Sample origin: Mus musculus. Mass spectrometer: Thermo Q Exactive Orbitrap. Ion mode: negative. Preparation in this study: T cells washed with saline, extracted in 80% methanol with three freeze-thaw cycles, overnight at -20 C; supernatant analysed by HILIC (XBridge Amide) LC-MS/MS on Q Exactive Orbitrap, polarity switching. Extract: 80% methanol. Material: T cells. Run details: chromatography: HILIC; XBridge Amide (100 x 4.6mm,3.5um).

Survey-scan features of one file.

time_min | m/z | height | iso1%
2.87 | 187.0068 | 4.4e4 | -
2.87 | 485.0689 | 3.2e4 | -
2.90 | 671.2692 | 2.1e5 | -
2.90 | 214.0720 | 1.6e5 | -
2.90 | 540.2710 | 1.2e5 | 34
2.90 | 758.4444 | 9.7e4 | -
2.90 | 141.0557 | 2.6e4 | -
2.90 | 168.0304 | 2.4e4 | -
2.93 | 678.3005 | 1.6e5 | -
2.93 | 572.2620 | 4.5e4 | -
2.93 | 211.0611 | 4.0e4 | -
2.95 | 273.1342 | 3.3e5 | -
2.95 | 182.0096 | 3.2e5 | -
2.95 | 282.0646 | 5.2e4 | -
2.98 | 711.3106 | 1.9e5 | -
2.98 | 270.0254 | 1.6e5 | -
2.98 | 239.0959 | 1.1e5 | -
2.98 | 323.2222 | 8.4e4 | -
2.98 | 596.3346 | 7.9e4 | -
3.01 | 524.2762 | 4.0e5 | 35
3.01 | 343.1704 | 3.6e5 | -
3.01 | 287.1055 | 2.0e5 | -
3.01 | 140.0354 | 1.2e5 | -
3.01 | 129.0922 | 6.8e4 | -
3.01 | 596.4508 | 6.7e4 | -
3.01 | 142.0872 | 6.6e4 | -
3.01 | 556.2679 | 5.8e4 | -
3.01 | 637.3089 | 5.7e4 | -
3.01 | 149.0649 | 4.6e4 | -
3.04 | 380.1830 | 3.8e5 | -
3.04 | 130.0824 | 3.1e5 | -
3.04 | 313.0785 | 3.0e5 | -
3.04 | 205.1597 | 2.9e5 | -
3.04 | 404.1505 | 2.1e5 | -
3.04 | 433.2287 | 1.8e5 | -
3.04 | 367.3583 | 9.9e4 | -
3.04 | 198.0884 | 8.3e4 | -
3.04 | 437.2412 | 7.3e4 | -
3.04 | 365.3428 | 6.0e4 | -
3.06 | 749.5018 | 3.8e5 | -
